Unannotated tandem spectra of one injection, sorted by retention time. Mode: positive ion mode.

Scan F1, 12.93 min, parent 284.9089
261.896 = 100
279.906 = 81
228.894 = 68
116.974 = 34
243.882 = 32
281.896 = 28
233.896 = 27
238.880 = 27
262.897 = 27
240.874 = 25
210.883 = 23
115.960 = 22
256.881 = 20
128.105 = 16
277.950 = 16
126.968 = 15
269.917 = 15
201.109 = 15

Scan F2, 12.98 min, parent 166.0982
166.099 = 100
124.086 = 16
148.084 = 15
149.063 = 8
112.060 = 8
125.071 = 8
149.081 = 7
84.045 = 7
127.087 = 6

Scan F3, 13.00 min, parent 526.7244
190.900 = 100
231.934 = 17
358.926 = 12
154.082 = 10
358.740 = 10
182.888 = 10
452.762 = 9
168.095 = 9
291.106 = 9
322.796 = 9
361.035 = 9
463.967 = 9
180.914 = 9
190.099 = 9
357.107 = 9
463.739 = 8
482.731 = 8
158.940 = 8

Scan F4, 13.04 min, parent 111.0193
97.008 = 100
106.014 = 59
88.004 = 24
109.017 = 24
107.012 = 14
100.013 = 13
111.016 = 11
98.009 = 9
89.001 = 4
109.140 = 4
101.008 = 4
108.010 = 4
99.138 = 3
109.063 = 2
83.060 = 2

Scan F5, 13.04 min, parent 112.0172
97.009 = 100
88.003 = 84
106.014 = 53
110.018 = 19
107.011 = 18
109.014 = 15
98.005 = 14
100.015 = 8
101.010 = 8
89.054 = 5
89.002 = 4
102.952 = 4
104.069 = 4
83.047 = 3
108.914 = 3

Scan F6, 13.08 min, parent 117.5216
75.053 = 100
76.938 = 59
94.942 = 45

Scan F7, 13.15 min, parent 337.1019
337.099 = 100
335.133 = 16
169.012 = 15
335.212 = 14
167.928 = 14
272.955 = 12
97.100 = 11
165.111 = 10
303.099 = 10
294.946 = 10
279.228 = 9
162.907 = 9
295.986 = 9
171.031 = 6
198.863 = 6
267.852 = 6

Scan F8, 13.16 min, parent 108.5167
88.001 = 100
82.065 = 92

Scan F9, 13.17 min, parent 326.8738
261.891 = 100
279.898 = 71
284.907 = 51
243.882 = 47
281.901 = 43
263.887 = 43
158.963 = 28
240.870 = 19
233.904 = 17
234.894 = 17
235.895 = 17
239.880 = 17
245.093 = 15
216.919 = 14
108.967 = 13
302.880 = 13
123.119 = 13
212.972 = 12

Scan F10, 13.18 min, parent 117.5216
94.939 = 100
104.938 = 76

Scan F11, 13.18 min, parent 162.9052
162.905 = 100
118.964 = 22
160.087 = 22
148.084 = 20
148.060 = 19
140.994 = 17
123.088 = 15
81.043 = 14
134.092 = 9

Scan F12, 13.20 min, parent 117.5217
76.931 = 100

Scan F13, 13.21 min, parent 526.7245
190.898 = 100
191.900 = 32
208.910 = 24
188.907 = 15
489.715 = 12
298.346 = 10
82.942 = 9
123.051 = 9
90.976 = 8
115.959 = 8
524.269 = 8
525.076 = 8
158.960 = 8
311.910 = 7
524.365 = 7
132.977 = 6
162.909 = 6
324.166 = 6

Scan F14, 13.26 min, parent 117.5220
93.957 = 100
76.932 = 90
115.961 = 67

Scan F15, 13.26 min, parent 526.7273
190.903 = 100
208.913 = 12
342.774 = 12
191.908 = 11
307.954 = 9
232.085 = 8
482.088 = 7
80.945 = 7
158.967 = 7
205.958 = 7
209.905 = 7
289.841 = 7
190.852 = 6
272.954 = 6
162.059 = 6
180.867 = 6
192.116 = 6
500.995 = 6

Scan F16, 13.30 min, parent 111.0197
97.008 = 100
106.013 = 64
89.004 = 36
88.003 = 31
111.020 = 27
109.016 = 27
100.012 = 24
98.007 = 21
101.012 = 12
97.080 = 9
82.063 = 6
101.059 = 4

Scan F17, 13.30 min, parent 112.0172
97.009 = 100
106.014 = 64
88.004 = 43
98.006 = 29
100.013 = 26
89.002 = 24
109.017 = 22
97.086 = 8
97.974 = 7
110.016 = 7
91.008 = 6
107.011 = 6
108.008 = 6
102.953 = 6
109.123 = 5
78.997 = 4

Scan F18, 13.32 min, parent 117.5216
75.048 = 100

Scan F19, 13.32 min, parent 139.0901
139.088 = 100
116.967 = 41
112.056 = 34
122.068 = 29
79.018 = 20
123.085 = 19
122.095 = 16
97.052 = 14
111.047 = 14
117.971 = 9

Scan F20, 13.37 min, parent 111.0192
97.008 = 100
106.013 = 71
88.004 = 39
89.001 = 30
111.020 = 23
79.000 = 19
107.012 = 18
98.005 = 16
109.018 = 16
100.014 = 9
104.951 = 6
96.978 = 6
79.998 = 4
74.939 = 3
96.912 = 2
108.867 = 2

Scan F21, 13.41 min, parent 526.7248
190.900 = 100
191.898 = 31
80.948 = 13
208.917 = 12
280.885 = 10
320.876 = 10
313.101 = 9
132.977 = 9
305.134 = 8
190.870 = 7
385.775 = 7
156.032 = 7
283.141 = 7
508.432 = 7
523.397 = 7
159.006 = 7
188.904 = 7
217.046 = 6

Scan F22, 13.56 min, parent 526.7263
190.899 = 100
208.907 = 13
192.907 = 11
166.082 = 11
184.885 = 10
244.179 = 10
191.904 = 9
295.064 = 9
410.766 = 9
523.598 = 9
192.886 = 8
210.107 = 8
192.075 = 8
269.113 = 8
206.906 = 7
236.997 = 7
391.072 = 7
462.759 = 7

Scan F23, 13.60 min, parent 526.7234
190.900 = 100
191.899 = 20
158.967 = 15
209.915 = 12
206.931 = 9
360.832 = 9
524.277 = 9
310.841 = 8
146.932 = 7
356.840 = 7
282.272 = 7
226.930 = 7
361.240 = 7
487.355 = 7
359.233 = 6
80.948 = 6
174.957 = 5
240.972 = 5

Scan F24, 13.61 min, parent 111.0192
97.009 = 100
106.014 = 28
88.004 = 18
98.008 = 15
109.019 = 11
98.977 = 7
78.994 = 7
79.998 = 7
88.999 = 7
111.017 = 7
97.124 = 6
107.005 = 6
76.933 = 5
97.878 = 5
84.060 = 4
100.009 = 4

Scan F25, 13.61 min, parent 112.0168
97.010 = 100
106.013 = 83
89.005 = 28
98.007 = 24
107.011 = 23
88.004 = 14
100.011 = 14
109.017 = 9
97.986 = 9
102.955 = 9
98.087 = 6
99.883 = 5
108.011 = 5
101.013 = 5
108.896 = 4
109.897 = 3
101.856 = 3

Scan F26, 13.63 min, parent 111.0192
97.008 = 100
106.014 = 58
88.004 = 39
109.016 = 24
107.012 = 12
98.004 = 12
111.020 = 11
101.007 = 7
93.044 = 5
99.888 = 3

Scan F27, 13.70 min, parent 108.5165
99.516 = 100
92.045 = 65

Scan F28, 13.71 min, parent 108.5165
98.010 = 100
82.040 = 61

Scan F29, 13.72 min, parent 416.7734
80.947 = 100
82.945 = 23
90.976 = 17
180.914 = 13
109.097 = 12
152.026 = 12
160.035 = 11
380.017 = 11
387.989 = 11
362.087 = 9
302.827 = 9
368.914 = 9
290.071 = 8
415.203 = 8
307.128 = 8
348.011 = 8
414.324 = 8
415.158 = 8

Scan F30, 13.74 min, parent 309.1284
309.128 = 100
140.899 = 20
165.092 = 11
142.899 = 10
175.958 = 10
225.987 = 10
294.028 = 10
202.127 = 9
252.111 = 9
233.883 = 8
196.112 = 8
265.152 = 8
80.949 = 7
184.099 = 7
242.115 = 7
266.269 = 7
116.994 = 4

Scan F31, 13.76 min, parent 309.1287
309.129 = 100
307.217 = 15
80.945 = 11
138.910 = 11
226.950 = 11
221.016 = 10
255.167 = 10
82.945 = 9
238.922 = 9
269.030 = 9
92.980 = 9
161.082 = 9
235.891 = 8
307.133 = 8
158.963 = 8
267.967 = 8
221.137 = 6
282.850 = 6

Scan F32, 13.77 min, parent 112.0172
97.009 = 100
106.014 = 38
88.005 = 26
89.001 = 20
112.015 = 19
109.018 = 13
98.005 = 12
107.010 = 11
110.015 = 11
100.012 = 10
78.999 = 6
83.995 = 6
97.118 = 6
107.090 = 4
79.992 = 2

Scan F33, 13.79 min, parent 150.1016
150.099 = 100
133.075 = 19
80.947 = 17
109.076 = 11
141.000 = 11
110.075 = 8
122.964 = 7
132.054 = 7
139.965 = 5

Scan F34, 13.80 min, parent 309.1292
309.129 = 100
307.186 = 16
307.117 = 12
151.147 = 12
138.906 = 11
80.948 = 11
90.977 = 11
262.878 = 10
240.968 = 10
306.966 = 10
238.899 = 9
239.091 = 9
268.292 = 7
258.934 = 5

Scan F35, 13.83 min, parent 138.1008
138.097 = 100
80.949 = 24
110.059 = 14
97.076 = 10
121.078 = 10
96.043 = 6

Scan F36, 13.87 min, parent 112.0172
97.008 = 100
106.014 = 81
98.007 = 34
88.004 = 28
109.022 = 23
110.013 = 12
100.002 = 9
112.016 = 8
110.049 = 7
97.120 = 5
108.901 = 5
109.113 = 4

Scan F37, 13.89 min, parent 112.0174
97.008 = 100
106.012 = 42
98.006 = 41
88.004 = 24
83.996 = 21
109.016 = 18
100.013 = 16
82.060 = 14
97.958 = 9
89.001 = 9
110.016 = 9
99.991 = 8
99.005 = 7
100.080 = 7
93.955 = 3

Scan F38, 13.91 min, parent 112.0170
97.008 = 100
106.012 = 61
98.006 = 42
100.013 = 27
110.014 = 18
107.013 = 16
100.987 = 11
88.004 = 10
109.013 = 9
96.041 = 8
101.008 = 8
90.002 = 8
78.997 = 7
95.059 = 6

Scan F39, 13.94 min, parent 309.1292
309.127 = 100
90.976 = 29
140.903 = 23
283.122 = 12
165.091 = 9
162.894 = 9
111.116 = 9
140.973 = 8
229.109 = 8
262.886 = 7
80.947 = 6
269.909 = 6
266.989 = 6
307.271 = 6
184.871 = 5

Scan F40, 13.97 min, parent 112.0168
97.009 = 100
106.014 = 41
98.005 = 30
88.004 = 28
107.011 = 25
109.018 = 17
110.016 = 16
108.006 = 15
107.991 = 12
88.086 = 10
100.081 = 10
106.998 = 9
112.019 = 9
101.010 = 8
87.086 = 7

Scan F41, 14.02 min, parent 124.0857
124.086 = 100
83.059 = 1

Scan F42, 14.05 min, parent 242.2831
182.063 = 100
172.060 = 86
184.876 = 86
203.068 = 77
194.946 = 74
180.221 = 69
187.105 = 69
219.966 = 69
184.834 = 66
202.103 = 66
199.222 = 63
156.985 = 57
158.964 = 54
192.868 = 40
196.964 = 31

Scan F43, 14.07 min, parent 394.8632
226.951 = 100
158.961 = 44
190.901 = 22
90.977 = 16
338.101 = 14
107.965 = 11
180.971 = 10
393.192 = 10
176.035 = 9
80.945 = 8
228.968 = 8
354.951 = 8
161.031 = 8
365.059 = 7
252.944 = 7
378.835 = 7
166.079 = 6
227.090 = 6

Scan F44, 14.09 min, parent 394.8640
226.952 = 100
158.964 = 59
90.976 = 25
393.204 = 12
269.098 = 10
126.054 = 10
198.862 = 9
168.998 = 9
214.945 = 9
376.228 = 9
228.883 = 8
225.883 = 8
320.850 = 7
228.089 = 6
138.887 = 6
165.067 = 6
208.883 = 6
190.895 = 5

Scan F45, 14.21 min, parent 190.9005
172.989 = 100
137.105 = 86
173.078 = 86
146.908 = 72
167.941 = 69
180.056 = 69
176.118 = 65
157.064 = 62
150.099 = 38

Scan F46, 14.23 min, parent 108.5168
93.057 = 100

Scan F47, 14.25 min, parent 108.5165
108.518 = 100
93.044 = 95

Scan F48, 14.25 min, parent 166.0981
166.102 = 100
124.086 = 99
148.085 = 25
125.071 = 23
124.107 = 19
84.063 = 16
82.947 = 15
124.036 = 15
149.079 = 14
150.064 = 14
123.070 = 14
150.101 = 14
128.953 = 11

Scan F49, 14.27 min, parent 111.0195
97.008 = 100
106.014 = 33
107.011 = 21
111.018 = 16
88.009 = 12
98.003 = 11
89.002 = 11
101.010 = 8
109.019 = 7
83.996 = 7
101.133 = 5

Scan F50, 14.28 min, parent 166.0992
166.098 = 100
83.060 = 28
124.086 = 27
125.078 = 23
137.105 = 12
97.075 = 10
94.064 = 9
149.083 = 9
150.074 = 9
123.088 = 9
147.078 = 9
148.086 = 9

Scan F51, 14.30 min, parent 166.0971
166.094 = 100
148.084 = 37
124.083 = 30
125.080 = 20
149.072 = 14
148.061 = 10
121.073 = 10
107.056 = 9
150.055 = 8
81.069 = 7
138.090 = 7
123.093 = 7
125.056 = 6

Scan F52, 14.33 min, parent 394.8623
226.951 = 100
158.962 = 58
90.976 = 50
80.943 = 15
393.183 = 15
393.214 = 15
190.897 = 12
228.020 = 11
226.981 = 10
241.101 = 10
268.980 = 9
254.155 = 9
347.896 = 9
354.989 = 9
200.976 = 8
176.968 = 8
226.912 = 8
228.929 = 8

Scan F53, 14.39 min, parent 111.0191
97.008 = 100
106.012 = 97
100.013 = 46
88.003 = 26
109.025 = 13
111.022 = 13
86.036 = 13
89.002 = 12
98.008 = 11
101.010 = 10

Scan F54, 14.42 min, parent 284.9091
80.948 = 100
216.918 = 56
261.891 = 40
90.977 = 35
251.913 = 24
228.891 = 21
210.882 = 19
116.973 = 18
233.902 = 18
218.923 = 15
265.078 = 14
256.895 = 14
139.986 = 13
242.138 = 13
253.902 = 12
283.158 = 12
238.883 = 12
245.176 = 12

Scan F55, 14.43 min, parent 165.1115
165.110 = 100
124.082 = 38
148.081 = 32
149.074 = 19
125.084 = 15
126.962 = 11
119.963 = 10
135.053 = 7
129.949 = 5

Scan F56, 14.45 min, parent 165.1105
165.114 = 100
148.086 = 13
124.085 = 8
125.080 = 7
147.091 = 5
123.089 = 5
119.972 = 5
125.109 = 5
84.056 = 4
123.067 = 4
120.101 = 4
149.094 = 4
149.072 = 4
135.975 = 3
159.869 = 3

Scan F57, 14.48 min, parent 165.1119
165.110 = 100
148.086 = 15
124.080 = 13
125.078 = 12
105.047 = 7
124.032 = 6
145.951 = 6
137.110 = 6
106.037 = 5
122.093 = 5
147.087 = 5
137.092 = 4
149.084 = 4
137.071 = 4
123.089 = 3
83.061 = 3

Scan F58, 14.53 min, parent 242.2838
242.282 = 100
228.145 = 14
85.101 = 12
170.976 = 11
200.128 = 11
211.077 = 10
184.071 = 9
158.942 = 8
158.962 = 8
197.981 = 8
200.096 = 8
190.981 = 7
184.875 = 6
167.140 = 6
107.965 = 5

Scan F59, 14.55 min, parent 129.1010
129.103 = 100
87.090 = 8
86.079 = 7
116.968 = 7
110.952 = 6
118.961 = 4

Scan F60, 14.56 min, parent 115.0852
115.085 = 100
92.948 = 8

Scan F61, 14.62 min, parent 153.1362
153.138 = 100
136.089 = 16
133.930 = 8
118.062 = 7
123.079 = 7
84.043 = 7
135.089 = 7

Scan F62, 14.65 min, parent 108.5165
98.013 = 100
106.014 = 28
97.007 = 13
102.944 = 10
97.946 = 9
96.008 = 9
87.003 = 8
99.010 = 7
81.939 = 4
87.964 = 4

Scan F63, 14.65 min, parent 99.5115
97.009 = 100
88.003 = 44
98.008 = 19
89.001 = 10
78.999 = 9
92.948 = 3
96.009 = 3
93.862 = 2

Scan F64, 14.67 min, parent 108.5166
98.012 = 100
87.004 = 89
96.009 = 69
106.013 = 13
99.946 = 5
89.079 = 5
103.906 = 5
97.029 = 4
77.000 = 4
84.008 = 4
100.012 = 4
77.994 = 3
99.011 = 3
89.992 = 3
101.923 = 3
95.122 = 3

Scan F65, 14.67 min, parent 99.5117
97.009 = 100
88.004 = 26
98.007 = 16
87.004 = 14
96.009 = 8
88.021 = 3
88.999 = 3
97.031 = 2
79.009 = 2
97.105 = 2

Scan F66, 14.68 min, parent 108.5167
87.003 = 100
96.008 = 45
98.013 = 34
105.012 = 11
95.011 = 8
104.036 = 8
77.997 = 6
86.006 = 6
82.002 = 5
97.011 = 5
95.033 = 4
87.059 = 4
98.125 = 3
87.124 = 3
98.996 = 3
104.053 = 3
84.959 = 2

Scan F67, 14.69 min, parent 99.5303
97.009 = 100
88.003 = 41
87.003 = 40
96.008 = 33
98.004 = 26
88.022 = 8
89.004 = 7
92.949 = 7
86.957 = 3
79.020 = 3
76.934 = 3
88.101 = 3
79.096 = 2
90.947 = 2

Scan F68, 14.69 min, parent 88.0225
76.933 = 100

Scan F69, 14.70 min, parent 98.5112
87.004 = 100
96.009 = 95
97.009 = 29
77.998 = 14
88.021 = 10
95.010 = 7
86.983 = 6
90.945 = 6
88.974 = 5
86.968 = 5
88.003 = 4
74.933 = 4
84.959 = 4
86.006 = 4

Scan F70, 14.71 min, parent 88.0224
77.997 = 100
80.826 = 71
86.504 = 64

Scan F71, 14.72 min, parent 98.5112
96.009 = 100
87.003 = 77
97.009 = 10
95.011 = 6
90.946 = 5
77.998 = 4
86.008 = 4
95.977 = 2

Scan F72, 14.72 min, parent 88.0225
86.006 = 100
74.939 = 26
77.991 = 23
85.006 = 21
83.021 = 12

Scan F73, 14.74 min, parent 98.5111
96.009 = 100
87.004 = 79
95.009 = 12
90.947 = 12
77.999 = 11
97.009 = 9
86.007 = 7
88.004 = 6
95.029 = 4
95.980 = 3
87.080 = 2
77.978 = 2

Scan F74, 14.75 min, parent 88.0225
77.998 = 100
86.004 = 37
82.996 = 27

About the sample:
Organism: Citrus sinensis
Acquired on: maXis 4G
Preparation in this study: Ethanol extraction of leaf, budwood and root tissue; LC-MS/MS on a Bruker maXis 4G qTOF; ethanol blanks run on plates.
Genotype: rootstock Sour Orange
Strain: Parson Brown scion
Setting: orchard grove
Disease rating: 2.5
Material: Leaf
Extract: ethanol
Health: Survivor
Project: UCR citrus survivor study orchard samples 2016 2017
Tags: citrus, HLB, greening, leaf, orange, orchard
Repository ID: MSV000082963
